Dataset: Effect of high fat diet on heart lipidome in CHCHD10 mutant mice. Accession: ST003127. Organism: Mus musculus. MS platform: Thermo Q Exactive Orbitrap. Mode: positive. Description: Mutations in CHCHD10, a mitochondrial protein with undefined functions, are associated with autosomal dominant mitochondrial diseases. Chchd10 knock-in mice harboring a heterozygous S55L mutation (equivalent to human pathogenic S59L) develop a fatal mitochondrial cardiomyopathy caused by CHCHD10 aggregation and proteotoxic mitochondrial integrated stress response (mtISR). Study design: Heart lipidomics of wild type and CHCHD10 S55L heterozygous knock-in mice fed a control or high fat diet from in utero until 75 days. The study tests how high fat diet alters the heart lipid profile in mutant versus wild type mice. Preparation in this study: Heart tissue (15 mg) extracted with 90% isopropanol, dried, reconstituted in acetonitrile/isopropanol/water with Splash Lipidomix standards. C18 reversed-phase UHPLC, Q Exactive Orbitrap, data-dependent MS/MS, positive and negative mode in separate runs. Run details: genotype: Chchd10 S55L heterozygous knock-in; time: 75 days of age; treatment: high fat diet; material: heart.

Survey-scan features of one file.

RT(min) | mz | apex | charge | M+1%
17.25 | 705.589 | 6.1e7 | 1 | 41
17.29 | 740.522 | 1.8e8 | 1 | 45
17.29 | 834.599 | 4.9e7 | 1 | 51
17.29 | 762.503 | 1.0e7 | 1 | 50
17.29 | 814.573 | 5.8e6 | 1 | 56
17.31 | 792.589 | 3.8e8 | 1 | 51
17.33 | 788.545 | 2.9e7 | 1 | 50
17.33 | 830.567 | 8.1e6 | 1 | 48
17.33 | 604.537 | 6.1e6 | - | -
17.33 | 860.615 | 5.2e6 | 1 | 46
17.35 | 808.583 | 4.9e8 | 1 | 52
17.35 | 818.604 | 7.2e7 | 1 | 55
17.37 | 720.553 | 2.1e7 | 1 | 43
17.38 | 766.537 | 3.4e8 | 1 | 48
17.42 | 753.613 | 4.7e8 | 1 | 45
17.42 | 752.606 | 3.0e7 | - | -
17.42 | 788.516 | 6.7e6 | 1 | 52
17.44 | 775.593 | 6.9e6 | 1 | 46
17.46 | 717.589 | 5.8e7 | 1 | 43
17.46 | 629.549 | 3.4e7 | 1 | 46
17.46 | 906.605 | 3.1e7 | 1 | 53
17.46 | 792.554 | 1.5e7 | 1 | 50
17.48 | 766.573 | 4.6e8 | 1 | 50
17.48 | 889.578 | 1.5e7 | 1 | 52
17.50 | 746.569 | 2.7e7 | 1 | 53
17.60 | 796.583 | 1.2e8 | 1 | 50
17.60 | 738.504 | 5.7e6 | 1 | 42
17.61 | 716.522 | 1.1e8 | 1 | 45
17.61 | 822.599 | 1.4e7 | 1 | 53
17.67 | 748.527 | 8.0e8 | 1 | 48
17.67 | 770.508 | 2.1e7 | 1 | 45
17.67 | 743.605 | 9.8e6 | 1 | 53
17.69 | 607.508 | 5.2e6 | 1 | 43
17.71 | 742.538 | 1.6e8 | 1 | 46
17.71 | 838.558 | 3.3e7 | 1 | 52
17.71 | 778.536 | 1.7e7 | 1 | 48
17.71 | 747.601 | 1.5e7 | 1 | 69
17.75 | 814.558 | 1.7e7 | 1 | 49
17.79 | 774.542 | 3.0e8 | 1 | 51
17.81 | 768.589 | 1.8e8 | 1 | 46
17.81 | 796.525 | 1.3e7 | 1 | 54
17.83 | 794.604 | 1.7e8 | 1 | 51
17.83 | 742.573 | 1.1e8 | 1 | 47
17.83 | 804.588 | 7.4e6 | 1 | 53
17.84 | 772.584 | 1.2e8 | 1 | 49
17.84 | 798.599 | 1.2e7 | 1 | 50
17.88 | 810.600 | 2.5e8 | 1 | 53
17.88 | 820.621 | 9.1e6 | 1 | 48
17.90 | 860.615 | 1.1e7 | 1 | 60
17.92 | 655.566 | 7.1e6 | 1 | 61
17.92 | 858.586 | 6.8e6 | 1 | 32
17.94 | 834.600 | 4.3e9 | 1 | 53
17.94 | 932.623 | 8.6e6 | 1 | 62
17.98 | 766.537 | 5.8e7 | 1 | 55
17.98 | 629.549 | 1.0e7 | 1 | 47
17.98 | 906.605 | 8.9e6 | 1 | 55
17.98 | 834.470 | 5.1e6 | 1 | 54
18.00 | 834.534 | 2.4e7 | 1 | 46
18.02 | 536.165 | 1.4e7 | 1 | 45
18.04 | 777.561 | 1.2e7 | 1 | 28
18.04 | 550.628 | 7.2e6 | 1 | 53
18.06 | 711.565 | 8.9e7 | 1 | 41
18.06 | 792.553 | 4.5e7 | 1 | 51
18.06 | 856.581 | 3.8e7 | 1 | 56
18.06 | 872.554 | 8.4e6 | - | -
18.06 | 710.560 | 6.0e6 | - | -
18.09 | 768.550 | 1.1e7 | 1 | 46
18.11 | 744.589 | 4.2e7 | 1 | 46
18.13 | 792.589 | 5.6e7 | 1 | 53
18.15 | 770.604 | 2.1e7 | 1 | 53
18.15 | 746.509 | 1.1e7 | 1 | 45
18.15 | 818.604 | 5.6e6 | - | -
18.15 | 508.581 | 5.2e6 | 1 | 37
18.17 | 724.527 | 2.5e8 | 1 | 46
18.17 | 754.537 | 1.3e7 | 1 | 45
18.19 | 756.550 | 1.6e7 | 1 | 51
18.19 | 772.524 | 8.8e6 | 1 | 52
18.19 | 822.598 | 5.0e6 | 1 | 55
18.21 | 734.569 | 1.4e9 | 1 | 45
18.21 | 840.573 | 3.7e7 | 1 | 50
18.23 | 750.542 | 2.0e8 | 1 | 46
18.27 | 782.566 | 2.0e7 | 1 | 52
18.27 | 798.599 | 7.9e6 | - | -
18.29 | 760.584 | 3.0e9 | 1 | 48
18.29 | 731.605 | 5.2e8 | 1 | 45
18.30 | 513.537 | 8.2e7 | 1 | 36
18.30 | 531.547 | 5.0e7 | 1 | 35
18.30 | 605.550 | 5.1e6 | 1 | 44
18.34 | 734.612 | 5.0e6 | - | -
18.38 | 810.599 | 5.4e9 | 1 | 52
18.40 | 832.580 | 2.6e7 | 1 | 58
18.42 | 811.539 | 1.1e7 | - | -
18.42 | 811.705 | 5.5e6 | - | -
18.44 | 836.614 | 5.1e8 | 1 | 52
18.44 | 730.538 | 6.3e6 | 1 | 53
18.50 | 768.553 | 1.7e7 | 1 | 52
18.50 | 762.543 | 1.5e7 | 1 | 54
18.51 | 792.553 | 1.9e9 | 1 | 50
18.51 | 757.621 | 1.7e8 | 1 | 47
18.51 | 700.527 | 3.2e7 | 1 | 48
18.51 | 752.558 | 2.9e7 | 1 | 42
18.51 | 651.534 | 2.6e7 | 1 | 47
18.51 | 783.638 | 6.4e6 | 1 | 67
18.51 | 818.568 | 6.3e6 | 1 | 59
18.53 | 778.573 | 8.5e6 | 1 | 60
18.55 | 814.534 | 1.6e7 | 1 | 53
18.57 | 790.558 | 4.4e7 | 1 | 49
18.57 | 726.543 | 2.1e7 | 1 | 40
18.59 | 809.648 | 6.9e6 | - | -
18.61 | 818.604 | 3.2e7 | 1 | 50
18.63 | 794.603 | 2.3e7 | 1 | 58
18.63 | 787.663 | 1.2e7 | - | -
18.63 | 605.549 | 6.9e6 | - | -
18.65 | 786.600 | 6.9e9 | 1 | 50
18.69 | 786.660 | 2.9e7 | - | -
18.74 | 750.543 | 6.3e7 | 1 | 52
18.74 | 848.617 | 1.0e7 | 1 | 61
18.76 | 808.580 | 4.3e7 | 1 | 57
18.76 | 824.554 | 7.3e6 | 1 | 54
18.82 | 776.558 | 1.4e7 | 1 | 53
18.82 | 824.615 | 5.8e6 | 1 | 56
18.84 | 862.630 | 5.2e7 | 1 | 55
18.84 | 718.537 | 4.8e7 | 1 | 45
18.90 | 796.619 | 5.2e7 | 1 | 52
18.90 | 627.534 | 3.3e7 | 1 | 53
18.90 | 790.531 | 1.8e7 | - | -
18.90 | 869.672 | 6.2e6 | 1 | 59
18.92 | 768.553 | 2.1e9 | 1 | 49
18.92 | 820.620 | 4.0e7 | 1 | 57
18.94 | 836.615 | 7.2e8 | 1 | 53
18.94 | 733.621 | 2.7e7 | 1 | 46
18.94 | 738.543 | 6.4e6 | 1 | 51
18.95 | 794.568 | 1.1e8 | 1 | 48
18.95 | 791.535 | 9.7e6 | - | -
18.97 | 748.584 | 2.0e7 | 1 | 37
19.01 | 812.615 | 1.3e9 | 1 | 51
19.01 | 718.574 | 5.4e7 | 1 | 46
19.05 | 744.589 | 1.6e8 | 1 | 42
19.05 | 774.600 | 1.1e8 | 1 | 48
19.07 | 794.605 | 5.8e7 | 1 | 52
19.07 | 745.620 | 5.7e7 | 1 | 44
19.09 | 824.614 | 3.7e7 | 1 | 57
19.11 | 792.626 | 6.3e6 | 1 | 58
19.13 | 766.535 | 1.7e7 | 1 | 52
19.17 | 744.554 | 8.9e8 | 1 | 46
19.17 | 603.535 | 2.2e7 | 1 | 46
19.17 | 520.509 | 1.7e7 | 1 | 30
19.18 | 538.519 | 9.6e6 | 1 | 50
19.18 | 802.574 | 8.5e6 | 1 | 47
19.20 | 782.568 | 7.8e6 | 1 | 51
19.20 | 784.580 | 5.1e6 | 1 | 38
19.22 | 776.558 | 7.5e8 | 1 | 50
19.22 | 746.605 | 1.4e8 | 1 | 46
19.22 | 752.558 | 1.0e8 | 1 | 46
19.22 | 720.589 | 6.5e7 | 1 | 45
19.22 | 771.637 | 3.9e7 | 1 | 43
19.22 | 806.568 | 6.3e6 | 1 | 74
19.28 | 798.539 | 1.8e7 | 1 | 51
19.30 | 796.620 | 4.8e7 | 1 | 50
19.32 | 822.635 | 1.6e7 | 1 | 54
19.32 | 770.605 | 1.5e7 | 1 | 46
19.34 | 800.615 | 8.4e7 | 1 | 49
19.34 | 610.184 | 3.1e7 | 1 | 54
19.36 | 860.612 | 1.5e7 | 1 | 56
19.36 | 546.524 | 8.8e6 | 1 | 46
19.38 | 838.631 | 6.8e8 | 1 | 54
19.38 | 862.630 | 1.9e7 | 1 | 60
19.38 | 564.534 | 8.2e6 | 1 | 43
19.42 | 794.568 | 3.3e8 | 1 | 50
19.43 | 816.551 | 1.7e7 | 1 | 51
19.43 | 755.573 | 9.1e6 | 1 | 31
19.47 | 770.569 | 7.0e7 | 1 | 49
19.47 | 800.556 | 5.1e6 | 1 | 51
19.49 | 864.646 | 1.2e7 | 1 | 61
19.53 | 772.621 | 1.4e7 | 1 | 54
19.53 | 820.620 | 6.8e6 | 1 | 54
19.55 | 634.540 | 2.4e7 | 1 | 47
19.55 | 774.541 | 1.3e7 | 1 | 44
19.57 | 750.558 | 4.3e7 | 1 | 54
19.57 | 782.568 | 7.2e6 | 1 | 49
19.57 | 736.543 | 6.8e6 | 1 | 50
19.57 | 723.509 | 5.7e6 | 1 | 53
19.57 | 708.512 | 5.3e6 | 1 | 56
19.59 | 752.558 | 3.3e8 | 1 | 47
19.59 | 663.453 | 2.0e8 | 1 | 48
19.59 | 764.573 | 1.0e8 | 1 | 56
19.59 | 680.480 | 3.5e7 | 1 | 49
19.59 | 702.542 | 3.1e7 | 1 | 48
19.59 | 1187.750 | 7.8e6 | 1 | 61
19.59 | 784.580 | 6.2e6 | 1 | 40
19.61 | 762.600 | 4.9e8 | 1 | 45
19.61 | 778.574 | 9.4e7 | 1 | 51
19.68 | 788.615 | 4.5e9 | 1 | 50
19.74 | 759.637 | 4.0e8 | 1 | 48
19.74 | 826.571 | 6.2e6 | - | -
19.76 | 781.621 | 5.8e6 | 1 | 64
19.78 | 536.612 | 1.3e7 | 1 | 38
19.80 | 811.667 | 1.5e8 | 1 | 54
19.80 | 796.583 | 1.1e8 | 1 | 47
19.82 | 755.578 | 7.3e6 | 1 | 31
19.84 | 814.630 | 4.9e8 | 1 | 54
19.84 | 780.590 | 2.5e7 | 1 | 39
19.86 | 785.653 | 1.7e8 | 1 | 50
19.86 | 728.558 | 5.8e7 | 1 | 45
19.88 | 658.540 | 1.4e7 | 1 | 50
19.88 | 515.413 | 7.4e6 | 1 | 30
19.88 | 532.439 | 6.2e6 | 1 | 31
19.90 | 836.613 | 1.7e7 | 1 | 54
19.91 | 537.535 | 1.1e8 | 1 | 38
19.91 | 638.655 | 2.6e7 | 1 | 47
19.91 | 624.640 | 1.1e7 | 1 | 39
19.91 | 807.634 | 9.9e6 | 1 | 53
19.91 | 684.555 | 8.3e6 | 1 | 45
19.91 | 822.633 | 5.0e6 | 1 | 51
20.03 | 778.574 | 3.6e7 | 1 | 51
20.03 | 800.555 | 7.6e6 | 1 | 56
20.07 | 720.553 | 6.0e6 | 1 | 40
20.13 | 746.569 | 1.5e8 | 1 | 47
20.13 | 768.551 | 2.5e7 | 1 | 47
20.15 | 824.651 | 8.8e6 | 1 | 57
20.17 | 831.694 | 1.9e7 | 1 | 54
20.21 | 761.652 | 1.1e7 | 1 | 45
20.23 | 684.203 | 7.7e7 | 1 | 65
20.23 | 802.631 | 4.1e7 | 1 | 49
20.23 | 840.646 | 1.3e7 | 1 | 57
20.25 | 634.540 | 1.6e7 | 1 | 44
20.25 | 772.585 | 1.1e7 | 1 | 48
20.25 | 866.662 | 7.4e6 | 1 | 52
20.25 | 639.495 | 6.7e6 | 1 | 50
20.25 | 746.604 | 6.1e6 | 1 | 52
20.27 | 665.511 | 7.4e6 | 1 | 52
20.27 | 772.621 | 6.5e6 | - | -
20.27 | 805.677 | 5.7e6 | 1 | 52
20.29 | 660.556 | 2.1e7 | 1 | 46
20.31 | 795.634 | 6.1e6 | 1 | 54
20.32 | 773.653 | 6.7e7 | 1 | 49
20.32 | 686.571 | 7.2e6 | 1 | 51
20.38 | 804.589 | 3.8e7 | 1 | 52
20.40 | 780.590 | 6.2e7 | 1 | 51
20.40 | 799.668 | 5.9e7 | 1 | 52
20.40 | 826.571 | 7.7e6 | 1 | 55
20.42 | 748.621 | 2.7e7 | 1 | 47
20.42 | 802.571 | 1.2e7 | 1 | 47
20.42 | 821.650 | 6.5e6 | 1 | 52
20.44 | 824.651 | 5.9e6 | 1 | 47
20.46 | 774.635 | 6.2e6 | 1 | 60
20.48 | 588.532 | 1.7e7 | 1 | 39
20.50 | 548.540 | 3.7e7 | 1 | 40
20.50 | 566.550 | 3.2e7 | 1 | 40
20.50 | 615.495 | 3.0e7 | 1 | 40
20.50 | 575.503 | 9.0e6 | 1 | 41
20.50 | 631.469 | 8.3e6 | 1 | 42
20.50 | 313.273 | 5.2e6 | 1 | 18
20.52 | 610.540 | 6.1e7 | 1 | 42
20.54 | 337.273 | 8.0e6 | 1 | 24
20.56 | 636.556 | 1.1e8 | 1 | 44
20.56 | 641.511 | 4.7e7 | 1 | 43
20.56 | 657.485 | 1.3e7 | 1 | 42
20.56 | 601.519 | 1.1e7 | 1 | 41
20.56 | 619.529 | 6.5e6 | 1 | 41
20.58 | 782.604 | 1.4e7 | 1 | 51
20.62 | 592.566 | 1.8e7 | 1 | 42
20.62 | 574.555 | 1.8e7 | 1 | 40
20.62 | 614.548 | 1.2e7 | 1 | 44
20.68 | 806.605 | 7.2e6 | - | -
20.68 | 838.628 | 5.8e6 | 1 | 52
20.70 | 802.572 | 5.1e6 | 1 | 52
20.72 | 813.683 | 5.9e8 | 1 | 52
20.72 | 816.646 | 7.4e7 | 1 | 50
20.72 | 790.631 | 6.5e7 | 1 | 48
20.72 | 835.664 | 6.0e7 | 1 | 55
20.72 | 780.590 | 3.1e7 | 1 | 48
20.72 | 730.574 | 1.8e7 | 1 | 46
20.72 | 851.638 | 8.3e6 | 1 | 49
20.74 | 812.613 | 5.0e6 | 1 | 75
20.78 | 662.571 | 5.3e6 | 1 | 41
20.81 | 605.584 | 8.0e7 | 1 | 42
20.81 | 570.547 | 2.3e7 | 1 | 39
20.81 | 346.333 | 1.1e7 | 1 | 24
20.81 | 299.258 | 8.7e6 | 1 | 18
20.81 | 604.578 | 5.4e6 | - | -
20.83 | 787.668 | 5.7e8 | 1 | 50
20.83 | 610.539 | 3.3e7 | 1 | 38
20.83 | 626.513 | 9.7e6 | 1 | 40
20.83 | 825.623 | 7.7e6 | 1 | 51
20.85 | 809.650 | 6.4e7 | 1 | 51
20.91 | 756.589 | 6.4e6 | 1 | 43
20.93 | 842.662 | 5.9e6 | - | -
21.01 | 686.571 | 1.4e7 | 1 | 50
21.03 | 691.527 | 8.7e6 | 1 | 49
21.03 | 564.644 | 7.5e6 | 1 | 44
21.05 | 758.221 | 4.4e7 | 1 | 72
21.05 | 662.571 | 5.6e6 | 1 | 49
21.07 | 688.586 | 7.0e6 | 1 | 48
21.11 | 565.567 | 9.7e7 | 1 | 41
21.11 | 587.548 | 7.1e6 | 1 | 37
21.13 | 666.687 | 2.4e7 | 1 | 46
21.13 | 652.671 | 1.0e7 | 1 | 45
21.23 | 789.683 | 6.3e6 | 1 | 46
21.25 | 806.647 | 7.4e6 | 1 | 51
21.27 | 823.665 | 1.4e7 | 1 | 51
21.31 | 801.684 | 9.1e7 | 1 | 49
21.31 | 683.500 | 9.7e6 | 1 | 46
21.31 | 652.551 | 6.3e6 | 1 | 50
21.33 | 662.571 | 1.4e8 | 1 | 47
21.33 | 667.526 | 4.8e7 | 1 | 45
21.33 | 645.545 | 1.3e7 | 1 | 43
21.33 | 341.305 | 8.7e6 | 1 | 25
21.33 | 586.540 | 8.2e6 | - | -
21.33 | 591.496 | 6.4e6 | 1 | 42
21.33 | 678.566 | 5.7e6 | 1 | 45
21.35 | 617.511 | 2.8e7 | 1 | 41
21.35 | 313.273 | 9.9e6 | 1 | 22
21.35 | 688.587 | 7.1e6 | 1 | 52
21.35 | 633.485 | 5.6e6 | 1 | 45
21.37 | 612.556 | 6.8e7 | 1 | 43
21.37 | 577.519 | 1.8e7 | 1 | 42
21.39 | 339.289 | 2.0e7 | 1 | 25
21.39 | 776.652 | 5.2e6 | 1 | 52
21.41 | 638.572 | 9.2e7 | 1 | 43
21.41 | 643.527 | 3.4e7 | 1 | 42
21.41 | 603.534 | 1.6e7 | 1 | 44
21.41 | 698.254 | 9.3e6 | 1 | 68
21.41 | 659.501 | 6.0e6 | 1 | 46
21.49 | 669.542 | 6.6e6 | 1 | 41
21.51 | 665.590 | 6.7e6 | 1 | 26
21.53 | 594.582 | 2.4e7 | 1 | 42
21.53 | 576.571 | 2.4e7 | 1 | 43
21.53 | 616.564 | 1.2e7 | 1 | 42
21.55 | 646.613 | 1.6e7 | 1 | 48
21.55 | 628.602 | 1.1e7 | 1 | 48
21.55 | 668.594 | 8.2e6 | 1 | 49
21.61 | 620.597 | 1.9e7 | 1 | 44
21.61 | 602.587 | 1.5e7 | 1 | 47
21.61 | 642.579 | 9.6e6 | 1 | 44
21.69 | 815.699 | 2.7e8 | 1 | 53
21.69 | 837.680 | 4.2e7 | 1 | 55
21.69 | 832.239 | 1.4e7 | 1 | 82
21.73 | 665.590 | 5.0e6 | - | -
21.75 | 669.542 | 5.1e6 | 1 | 47
21.91 | 690.603 | 6.8e6 | 1 | 49
21.95 | 772.273 | 1.2e7 | 1 | 72
21.99 | 654.567 | 9.1e6 | 1 | 54
21.99 | 634.613 | 8.9e6 | 1 | 47
21.99 | 616.603 | 6.6e6 | 1 | 42
22.01 | 592.675 | 1.5e7 | 1 | 45
22.01 | 694.718 | 6.9e6 | 1 | 54
22.03 | 593.598 | 2.6e7 | 1 | 41
22.07 | 680.582 | 2.5e7 | 1 | 47
22.07 | 906.258 | 5.3e6 | 1 | 82
22.09 | 706.597 | 2.1e7 | 1 | 52
22.11 | 666.603 | 1.5e7 | 1 | 45
22.11 | 788.615 | 7.3e6 | 1 | 48
22.11 | 671.558 | 5.0e6 | 1 | 44
22.13 | 645.542 | 1.9e7 | 1 | 44
22.13 | 614.572 | 8.3e6 | 1 | 44
22.13 | 341.305 | 6.7e6 | 1 | 23
22.13 | 619.527 | 6.0e6 | 1 | 42
22.13 | 339.289 | 5.8e6 | 1 | 24
22.15 | 640.587 | 4.7e7 | 1 | 44
22.15 | 605.550 | 1.1e7 | 1 | 45
22.17 | 648.628 | 3.4e7 | 1 | 46
22.17 | 630.618 | 2.4e7 | 1 | 48
22.17 | 670.610 | 1.3e7 | 1 | 46
22.25 | 622.613 | 3.3e7 | 1 | 45
22.25 | 604.603 | 2.8e7 | 1 | 44
22.25 | 644.595 | 1.2e7 | 1 | 43
22.31 | 846.292 | 1.0e7 | 1 | 81
22.37 | 744.592 | 1.4e7 | 1 | 54
22.37 | 727.565 | 1.1e7 | 1 | 56
22.45 | 647.503 | 1.6e7 | 1 | 48
22.47 | 814.670 | 2.6e8 | 1 | 60
22.47 | 819.625 | 5.8e6 | 1 | 60
22.51 | 636.628 | 2.6e7 | 1 | 44
22.51 | 618.618 | 2.0e7 | 1 | 46
22.54 | 623.503 | 9.8e6 | 1 | 49
22.56 | 682.597 | 4.0e7 | 1 | 51
22.56 | 708.613 | 3.8e7 | 1 | 47
22.56 | 656.582 | 7.4e6 | 1 | 49
22.56 | 734.628 | 7.4e6 | 1 | 52
22.58 | 920.310 | 8.3e6 | 1 | 89
22.60 | 599.503 | 4.1e8 | 1 | 44
22.60 | 602.512 | 6.3e6 | 1 | 11
22.66 | 668.618 | 6.8e6 | 1 | 43
22.68 | 625.518 | 2.6e7 | 1 | 46
22.68 | 642.603 | 5.6e6 | 1 | 42
22.74 | 650.644 | 4.6e7 | 1 | 48
22.74 | 632.633 | 3.4e7 | 1 | 47
22.80 | 994.329 | 6.8e6 | 1 | 88
22.82 | 601.518 | 1.2e8 | 1 | 39
22.87 | 627.534 | 2.8e7 | 1 | 47
22.95 | 736.644 | 1.3e7 | 1 | 55
22.97 | 762.660 | 7.6e6 | 1 | 51
22.99 | 710.628 | 2.3e7 | 1 | 49
23.01 | 788.675 | 8.1e6 | 1 | 51
23.05 | 839.664 | 1.5e7 | 1 | 57
23.05 | 535.378 | 1.1e7 | 1 | 33
23.05 | 399.253 | 6.7e6 | 1 | 29
23.05 | 853.681 | 6.5e6 | - | -
23.05 | 523.378 | 5.7e6 | 1 | 45
